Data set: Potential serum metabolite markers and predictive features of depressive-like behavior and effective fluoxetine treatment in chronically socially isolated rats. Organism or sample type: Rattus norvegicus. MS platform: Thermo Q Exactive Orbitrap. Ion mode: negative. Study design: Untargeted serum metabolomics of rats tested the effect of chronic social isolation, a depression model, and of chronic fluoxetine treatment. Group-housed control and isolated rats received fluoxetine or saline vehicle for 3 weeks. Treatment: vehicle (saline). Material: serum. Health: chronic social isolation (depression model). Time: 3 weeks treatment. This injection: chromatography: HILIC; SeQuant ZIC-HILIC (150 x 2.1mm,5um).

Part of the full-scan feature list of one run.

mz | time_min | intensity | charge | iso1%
286.1408 | 4.06 | 8.5e4 | - | -
245.0475 | 4.06 | 7.7e4 | - | -
93.0101 | 4.06 | 7.4e4 | - | -
161.9146 | 4.06 | 7.1e4 | - | -
62.0014 | 4.06 | 6.7e4 | - | -
157.0151 | 4.06 | 5.9e4 | - | -
89.0155 | 4.06 | 5.6e4 | - | -
260.0023 | 4.06 | 5.4e4 | - | -
250.0756 | 4.06 | 5.4e4 | - | -
162.9410 | 4.06 | 5.1e4 | - | -
408.1507 | 4.06 | 5.1e4 | - | -
186.9065 | 4.06 | 4.7e4 | - | -
61.9824 | 4.06 | 4.6e4 | - | -
225.0442 | 4.06 | 4.4e4 | - | -
195.9067 | 4.06 | 4.3e4 | - | -
273.0423 | 4.06 | 4.2e4 | - | -
299.0527 | 4.06 | 4.1e4 | - | -
165.9069 | 4.06 | 4.1e4 | - | -
245.8948 | 4.06 | 4.0e4 | - | -
240.9024 | 4.06 | 3.9e4 | - | -
103.9212 | 4.06 | 3.8e4 | - | -
333.0635 | 4.06 | 3.5e4 | - | -
94.0054 | 4.06 | 3.4e4 | - | -
378.0322 | 4.06 | 3.3e4 | - | -
61.9933 | 4.06 | 3.2e4 | - | -
61.9927 | 4.06 | 3.1e4 | - | -
110.0009 | 4.06 | 3.0e4 | - | -
180.0129 | 4.06 | 2.7e4 | - | -
122.0009 | 4.06 | 2.7e4 | - | -
277.0557 | 4.06 | 2.6e4 | - | -
137.9062 | 4.06 | 2.6e4 | - | -
118.0061 | 4.06 | 2.3e4 | - | -
642.3861 | 4.06 | 2.2e4 | - | -
173.0270 | 4.06 | 2.2e4 | - | -
244.0511 | 4.06 | 2.1e4 | - | -
242.9968 | 4.06 | 2.0e4 | - | -
188.9047 | 4.06 | 1.9e4 | - | -
468.2083 | 4.06 | 1.7e4 | - | -
183.8988 | 4.06 | 1.6e4 | - | -
129.9769 | 4.06 | 1.5e4 | - | -
116.9222 | 4.06 | 1.1e4 | - | -
278.9987 | 4.06 | 1.0e4 | - | -
117.9300 | 4.06 | 1.0e4 | - | -
90.0196 | 4.06 | 1.0e4 | - | -
158.0468 | 4.06 | 9.3e3 | - | -
346.0779 | 4.12 | 9.6e4 | - | -
181.9960 | 4.12 | 4.8e4 | - | -
255.0181 | 4.12 | 3.5e4 | - | -
291.0178 | 4.12 | 2.5e4 | - | -
343.9694 | 4.12 | 2.5e4 | - | -
323.0592 | 4.12 | 2.1e4 | - | -
292.0859 | 4.12 | 1.9e4 | - | -
176.0031 | 4.12 | 1.8e4 | - | -
419.2572 | 4.12 | 1.6e4 | - | -
341.0810 | 4.12 | 1.4e4 | - | -
220.0467 | 4.17 | 2.8e5 | 1 | 7
241.9769 | 4.17 | 1.3e5 | - | -
463.1123 | 4.17 | 3.8e4 | - | -
296.9795 | 4.17 | 3.2e4 | - | -
333.0285 | 4.17 | 2.9e4 | - | -
375.0864 | 4.17 | 2.5e4 | - | -
172.0625 | 4.17 | 2.5e4 | - | -
222.9921 | 4.17 | 1.9e4 | - | -
415.2253 | 4.17 | 1.3e4 | - | -
359.0811 | 4.17 | 1.1e4 | - | -
366.0675 | 4.17 | 9.9e3 | - | -
283.0822 | 4.22 | 2.0e5 | - | -
135.0464 | 4.22 | 1.6e5 | 1 | 9
179.0358 | 4.22 | 1.6e5 | 1 | 12
347.0376 | 4.22 | 8.2e4 | - | -
609.3647 | 4.22 | 7.1e4 | 1 | 28
318.0636 | 4.22 | 1.5e4 | - | -
232.0080 | 4.22 | 1.3e4 | - | -
269.9473 | 4.22 | 1.0e4 | - | -
297.0614 | 4.22 | 8.4e3 | - | -
448.1193 | 4.22 | 8.2e3 | - | -
185.0230 | 4.28 | 1.8e5 | - | -
187.0200 | 4.28 | 5.8e4 | - | -
322.1328 | 4.28 | 5.6e4 | - | -
239.0775 | 4.28 | 5.5e4 | - | -
258.0080 | 4.28 | 4.8e4 | - | -
583.2677 | 4.28 | 4.4e4 | 1 | 27
151.0080 | 4.28 | 3.7e4 | - | -
446.1223 | 4.28 | 2.8e4 | - | -
758.2894 | 4.28 | 2.3e4 | - | -
135.0312 | 4.28 | 2.0e4 | - | -
220.9768 | 4.28 | 1.1e4 | - | -
145.0783 | 4.34 | 5.2e5 | 1 | 9
142.0520 | 4.34 | 3.0e5 | 1 | 7
512.2684 | 4.34 | 1.4e5 | 1 | 28
314.0817 | 4.34 | 7.6e4 | - | -
303.0722 | 4.34 | 6.5e4 | - | -
391.2256 | 4.34 | 2.6e4 | - | -
119.9483 | 4.34 | 2.4e4 | - | -
287.0631 | 4.34 | 2.3e4 | - | -
173.9874 | 4.34 | 2.1e4 | - | -
198.0416 | 4.34 | 1.6e4 | - | -
556.2482 | 4.34 | 1.6e4 | - | -
124.9727 | 4.34 | 1.3e4 | - | -
92.9287 | 4.34 | 1.3e4 | - | -
463.0944 | 4.34 | 1.3e4 | - | -
507.2235 | 4.34 | 1.2e4 | - | -
858.5220 | 4.34 | 1.1e4 | - | -
146.9842 | 4.34 | 1.1e4 | - | -
392.0479 | 4.34 | 8.3e3 | - | -
251.0861 | 4.39 | 2.0e5 | 1 | 13
155.0031 | 4.39 | 1.8e5 | 1 | 7
398.1011 | 4.39 | 1.8e5 | 1 | 21
377.1453 | 4.39 | 5.3e4 | - | -
140.0114 | 4.39 | 4.4e4 | - | -
186.0416 | 4.39 | 4.3e4 | - | -
716.2785 | 4.39 | 4.1e4 | - | -
231.0989 | 4.39 | 4.1e4 | - | -
317.0698 | 4.39 | 3.8e4 | - | -
195.0604 | 4.39 | 3.8e4 | - | -
341.1175 | 4.39 | 3.4e4 | - | -
461.0966 | 4.39 | 3.3e4 | - | -
249.0629 | 4.39 | 3.2e4 | - | -
100.0413 | 4.39 | 2.9e4 | - | -
166.0519 | 4.39 | 2.7e4 | - | -
249.0364 | 4.39 | 2.2e4 | - | -
574.1333 | 4.39 | 1.7e4 | - | -
297.0912 | 4.39 | 1.5e4 | - | -
216.9709 | 4.39 | 1.4e4 | - | -
436.0748 | 4.39 | 1.2e4 | - | -
194.0463 | 4.39 | 9.6e3 | - | -
227.9977 | 4.44 | 3.3e5 | 1 | 7
297.1190 | 4.44 | 7.2e4 | - | -
405.2129 | 4.44 | 4.4e4 | - | -
287.0904 | 4.44 | 4.2e4 | - | -
733.2810 | 4.44 | 2.9e4 | - | -
245.1143 | 4.44 | 2.2e4 | - | -
91.9745 | 4.44 | 2.0e4 | - | -
545.0606 | 4.44 | 2.0e4 | - | -
434.0776 | 4.44 | 1.9e4 | - | -
362.0734 | 4.44 | 1.0e4 | - | -
176.0573 | 4.50 | 1.9e5 | 1 | 6
390.0679 | 4.50 | 1.5e5 | 1 | 17
246.0078 | 4.50 | 1.2e5 | - | -
711.3003 | 4.50 | 1.1e5 | 1 | 40
335.1349 | 4.50 | 9.2e4 | - | -
89.0029 | 4.50 | 5.8e4 | - | -
611.1112 | 4.50 | 5.2e4 | - | -
151.0410 | 4.50 | 4.4e4 | - | -
363.0490 | 4.50 | 4.1e4 | - | -
429.9902 | 4.50 | 3.6e4 | - | -
365.0459 | 4.50 | 2.3e4 | - | -
451.9724 | 4.50 | 2.2e4 | - | -
303.0178 | 4.50 | 2.1e4 | - | -
613.1078 | 4.50 | 1.6e4 | - | -
211.0288 | 4.50 | 1.5e4 | - | -
89.0425 | 4.50 | 1.2e4 | - | -
165.0203 | 4.50 | 1.1e4 | - | -
99.0462 | 4.50 | 9.5e3 | - | -
540.0814 | 4.56 | 3.6e5 | 1 | 24
399.0503 | 4.56 | 7.1e4 | - | -
677.1059 | 4.56 | 7.0e4 | 1 | 42
188.9505 | 4.56 | 5.1e4 | - | -
548.1441 | 4.56 | 4.3e4 | - | -
441.0068 | 4.56 | 3.0e4 | - | -
581.3329 | 4.56 | 3.0e4 | 1 | 35
270.1094 | 4.56 | 2.5e4 | - | -
145.0154 | 4.56 | 2.4e4 | - | -
351.0568 | 4.56 | 1.7e4 | - | -
183.8988 | 4.56 | 1.4e4 | - | -
511.2542 | 4.56 | 1.4e4 | - | -
132.9014 | 4.56 | 1.0e4 | - | -
171.0672 | 4.56 | 9.2e3 | - | -
132.8691 | 4.61 | 3.3e5 | - | -
211.9946 | 4.61 | 2.1e5 | - | -
79.9568 | 4.61 | 1.1e5 | - | -
136.8927 | 4.61 | 6.7e4 | - | -
89.0480 | 4.61 | 5.4e4 | - | -
167.8376 | 4.61 | 5.2e4 | - | -
279.9896 | 4.61 | 4.9e4 | - | -
169.8349 | 4.61 | 4.2e4 | - | -
483.1192 | 4.61 | 4.2e4 | - | -
267.0723 | 4.61 | 3.7e4 | - | -
212.0869 | 4.61 | 3.7e4 | - | -
93.0101 | 4.61 | 3.3e4 | - | -
276.0182 | 4.61 | 3.2e4 | - | -
211.9217 | 4.61 | 3.1e4 | - | -
171.8326 | 4.61 | 3.1e4 | - | -
135.8959 | 4.61 | 3.0e4 | - | -
79.9551 | 4.61 | 2.9e4 | - | -
389.0658 | 4.61 | 2.8e4 | - | -
211.9831 | 4.61 | 2.8e4 | - | -
278.0703 | 4.61 | 2.4e4 | - | -
718.5217 | 4.61 | 2.4e4 | - | -
794.3427 | 4.61 | 2.3e4 | - | -
618.2235 | 4.61 | 1.8e4 | - | -
201.8029 | 4.61 | 1.7e4 | - | -
225.9858 | 4.61 | 1.2e4 | - | -
486.9334 | 4.61 | 1.1e4 | - | -
414.0963 | 4.61 | 1.0e4 | - | -
77.0390 | 4.61 | 9.8e3 | - | -
165.0314 | 4.61 | 8.8e3 | - | -
229.9767 | 4.67 | 3.9e5 | 1 | 8
496.2737 | 4.67 | 3.7e5 | 1 | 27
291.9591 | 4.67 | 3.4e5 | 1 | 9
442.0384 | 4.67 | 2.1e5 | 1 | 21
655.0485 | 4.67 | 2.1e5 | 1 | 34
132.0466 | 4.67 | 1.9e5 | - | -
203.0376 | 4.67 | 1.4e5 | 1 | 7
79.9571 | 4.67 | 1.2e5 | - | -
709.2840 | 4.67 | 1.2e5 | 1 | 35
162.8401 | 4.67 | 1.1e5 | - | -
160.8430 | 4.67 | 9.7e4 | - | -
388.0346 | 4.67 | 7.7e4 | 1 | 22
638.0215 | 4.67 | 7.0e4 | - | -
80.9656 | 4.67 | 4.8e4 | - | -
677.0307 | 4.67 | 4.8e4 | - | -
491.0803 | 4.67 | 3.7e4 | - | -
205.0722 | 4.67 | 3.7e4 | - | -
202.0413 | 4.67 | 3.5e4 | - | -
470.0694 | 4.67 | 3.4e4 | - | -
692.1095 | 4.67 | 3.0e4 | - | -
409.0232 | 4.67 | 2.9e4 | - | -
327.0446 | 4.67 | 2.8e4 | - | -
150.0206 | 4.67 | 2.5e4 | - | -
398.9358 | 4.67 | 2.0e4 | - | -
612.1141 | 4.67 | 1.7e4 | - | -
134.8985 | 4.67 | 1.2e4 | - | -
80.9644 | 4.67 | 1.1e4 | - | -
134.8959 | 4.72 | 2.5e5 | - | -
212.0196 | 4.72 | 4.9e4 | - | -
108.0468 | 4.72 | 4.4e4 | - | -
152.0363 | 4.72 | 3.7e4 | - | -
115.0162 | 4.72 | 3.6e4 | - | -
345.0551 | 4.72 | 3.5e4 | - | -
164.8370 | 4.72 | 2.6e4 | - | -
210.9945 | 4.72 | 2.4e4 | - | -
242.0132 | 4.72 | 2.1e4 | - | -
329.1030 | 4.72 | 2.0e4 | - | -
660.0052 | 4.72 | 1.9e4 | - | -
714.2734 | 4.72 | 1.7e4 | - | -
324.0158 | 4.72 | 1.0e4 | - | -
82.9464 | 4.72 | 8.3e3 | - | -
563.0550 | 4.78 | 4.1e5 | 1 | 24
446.9937 | 4.78 | 3.1e5 | 1 | 17
445.0015 | 4.78 | 4.4e4 | - | -
350.0453 | 4.78 | 3.7e4 | - | -
462.9677 | 4.78 | 3.0e4 | - | -
498.1013 | 4.78 | 1.5e4 | - | -
681.9858 | 4.78 | 9.2e3 | - | -
137.0368 | 4.83 | 3.1e5 | 1 | 9
296.9798 | 4.83 | 8.5e4 | - | -
387.0504 | 4.83 | 6.0e4 | - | -
269.9608 | 4.83 | 4.7e4 | - | -
299.0772 | 4.83 | 4.3e4 | - | -
431.0767 | 4.83 | 4.0e4 | - | -
466.9835 | 4.83 | 2.2e4 | - | -
293.1242 | 4.83 | 2.0e4 | - | -
233.0477 | 4.83 | 1.9e4 | - | -
244.0284 | 4.83 | 1.9e4 | - | -
201.0356 | 4.83 | 1.8e4 | - | -
193.0361 | 4.83 | 9.1e3 | - | -
218.0674 | 4.89 | 2.4e5 | - | -
89.0279 | 4.89 | 1.8e5 | - | -
294.1018 | 4.89 | 7.4e4 | - | -
206.0135 | 4.89 | 6.5e4 | - | -
209.0674 | 4.89 | 6.2e4 | - | -
199.0387 | 4.89 | 6.1e4 | - | -
173.0575 | 4.89 | 4.2e4 | - | -
246.9917 | 4.89 | 3.8e4 | - | -
410.0159 | 4.89 | 2.5e4 | - | -
531.1503 | 4.89 | 2.4e4 | - | -
375.1941 | 4.89 | 2.3e4 | - | -
554.3153 | 4.89 | 2.2e4 | - | -
158.0468 | 4.89 | 1.9e4 | - | -
567.3168 | 4.89 | 1.7e4 | - | -
253.0928 | 4.89 | 1.6e4 | - | -
172.0626 | 4.89 | 1.1e4 | - | -
347.1349 | 4.89 | 9.9e3 | - | -
377.1090 | 4.89 | 9.5e3 | - | -
161.0230 | 4.89 | 8.4e3 | - | -
134.0485 | 4.94 | 2.8e5 | - | -
66.0097 | 4.94 | 1.2e5 | - | -
195.8115 | 4.94 | 1.1e5 | - | -
130.0521 | 4.94 | 1.0e5 | - | -
93.0101 | 4.94 | 4.6e4 | - | -
138.0319 | 4.94 | 4.1e4 | - | -
156.9644 | 4.94 | 3.4e4 | - | -
220.9767 | 4.94 | 3.2e4 | - | -
118.0173 | 4.94 | 1.9e4 | - | -
197.0435 | 4.94 | 1.6e4 | - | -
461.0968 | 4.94 | 1.4e4 | - | -
68.0142 | 4.94 | 1.2e4 | - | -
109.0421 | 4.94 | 1.0e4 | - | -
106.0058 | 4.94 | 9.9e3 | - | -
69.0346 | 4.94 | 9.0e3 | - | -
248.0775 | 5.00 | 3.5e4 | - | -
259.0182 | 5.00 | 3.5e4 | - | -
115.0050 | 5.00 | 2.6e4 | - | -
352.1436 | 5.00 | 1.4e4 | - | -
531.8540 | 5.00 | 1.3e4 | - | -
277.0829 | 5.00 | 1.3e4 | - | -
297.0617 | 5.00 | 1.1e4 | - | -
277.0738 | 5.00 | 9.2e3 | - | -
345.1555 | 5.00 | 9.0e3 | - | -
121.0405 | 5.00 | 8.5e3 | - | -
583.2563 | 5.00 | 7.9e3 | - | -
185.0229 | 5.05 | 3.8e5 | 1 | 6
323.0707 | 5.05 | 1.1e5 | 1 | 17
131.0362 | 5.05 | 7.7e4 | - | -
247.0634 | 5.05 | 5.6e4 | - | -
63.7466 | 5.05 | 5.0e4 | - | -
386.0664 | 5.05 | 3.0e4 | - | -
189.9979 | 5.05 | 2.6e4 | - | -
305.0600 | 5.05 | 1.5e4 | - | -
246.0675 | 5.05 | 1.5e4 | - | -
146.9843 | 5.05 | 1.3e4 | - | -
107.0514 | 5.05 | 1.2e4 | - | -
230.9972 | 5.11 | 3.3e5 | 1 | 10
195.0517 | 5.11 | 2.1e5 | 1 | 9
149.0465 | 5.11 | 1.9e5 | - | -
188.0031 | 5.11 | 1.2e5 | - | -
239.0776 | 5.11 | 9.4e4 | - | -
176.0184 | 5.11 | 7.5e4 | - | -
212.0418 | 5.11 | 6.1e4 | - | -
553.3016 | 5.11 | 5.4e4 | 1 | 27
200.0030 | 5.11 | 4.0e4 | - | -
260.0021 | 5.11 | 2.8e4 | - | -
162.9791 | 5.11 | 2.4e4 | - | -
263.0581 | 5.11 | 2.4e4 | - | -
305.0335 | 5.11 | 2.3e4 | - | -
333.0318 | 5.11 | 2.0e4 | - | -
162.0241 | 5.11 | 1.8e4 | - | -
237.0621 | 5.11 | 1.8e4 | - | -
255.0720 | 5.11 | 1.7e4 | - | -
439.1610 | 5.11 | 1.4e4 | - | -
373.1143 | 5.11 | 1.3e4 | - | -
154.9967 | 5.11 | 1.1e4 | - | -
359.0475 | 5.11 | 1.1e4 | - | -
322.0963 | 5.11 | 9.4e3 | - | -
335.1098 | 5.16 | 1.8e5 | 1 | 12
351.1046 | 5.16 | 9.1e4 | - | -
272.0503 | 5.16 | 4.3e4 | - | -
421.1100 | 5.16 | 3.6e4 | - | -
186.0417 | 5.16 | 3.3e4 | - | -
365.1201 | 5.16 | 2.6e4 | - | -
378.1594 | 5.16 | 2.5e4 | - | -
155.0474 | 5.16 | 2.4e4 | - | -
569.1564 | 5.16 | 1.8e4 | - | -
143.0837 | 5.16 | 1.6e4 | - | -
417.1769 | 5.16 | 1.5e4 | - | -
197.0074 | 5.16 | 1.5e4 | - | -
343.0956 | 5.16 | 1.5e4 | - | -
297.1529 | 5.16 | 1.4e4 | - | -
175.0335 | 5.16 | 1.3e4 | - | -
247.0282 | 5.16 | 1.2e4 | - | -
383.0805 | 5.16 | 1.2e4 | - | -
254.8714 | 5.16 | 1.2e4 | - | -
173.0075 | 5.16 | 1.2e4 | - | -
325.0961 | 5.16 | 1.0e4 | - | -
353.2002 | 5.16 | 1.0e4 | - | -
458.1241 | 5.16 | 9.8e3 | - | -
176.9945 | 5.16 | 9.0e3 | - | -
858.5227 | 5.16 | 8.8e3 | - | -
132.8663 | 5.16 | 8.0e3 | - | -
187.0622 | 5.16 | 7.6e3 | - | -
245.1144 | 5.22 | 3.2e5 | 1 | 9
86.0002 | 5.22 | 2.8e5 | - | -
167.0571 | 5.22 | 2.0e5 | - | -
128.0366 | 5.22 | 1.3e5 | - | -
250.0683 | 5.22 | 9.9e4 | - | -
265.0830 | 5.22 | 8.8e4 | 1 | 14
458.0876 | 5.22 | 5.9e4 | 1 | 23
145.0630 | 5.22 | 4.5e4 | - | -
431.0979 | 5.22 | 4.4e4 | - | -
125.0733 | 5.22 | 4.4e4 | - | -
433.1579 | 5.22 | 3.9e4 | - | -
223.0497 | 5.22 | 3.8e4 | - | -
218.0722 | 5.22 | 3.8e4 | - | -
127.0526 | 5.22 | 2.8e4 | - | -
339.1998 | 5.22 | 2.4e4 | - | -
169.0629 | 5.22 | 2.1e4 | - | -
156.0314 | 5.22 | 2.0e4 | - | -
507.2233 | 5.22 | 1.7e4 | - | -
165.0315 | 5.22 | 1.5e4 | - | -
348.1123 | 5.22 | 1.5e4 | - | -
236.0605 | 5.22 | 1.2e4 | - | -
400.0827 | 5.22 | 1.2e4 | - | -
112.0418 | 5.22 | 1.1e4 | - | -
185.8968 | 5.22 | 8.9e3 | - | -
157.0283 | 5.27 | 2.9e5 | - | -
122.9771 | 5.27 | 2.2e5 | - | -
219.0686 | 5.27 | 1.4e5 | - | -
159.0254 | 5.27 | 1.0e5 | - | -
146.9672 | 5.27 | 8.9e4 | - | -
132.0315 | 5.27 | 8.4e4 | - | -
119.9483 | 5.27 | 7.0e4 | - | -
411.1079 | 5.27 | 6.3e4 | - | -
235.0635 | 5.27 | 5.2e4 | - | -
438.1270 | 5.27 | 5.1e4 | - | -
211.0830 | 5.27 | 4.5e4 | - | -
421.1359 | 5.27 | 3.0e4 | - | -
94.9259 | 5.27 | 2.8e4 | - | -
269.1142 | 5.27 | 2.7e4 | - | -
138.0320 | 5.27 | 2.6e4 | - | -
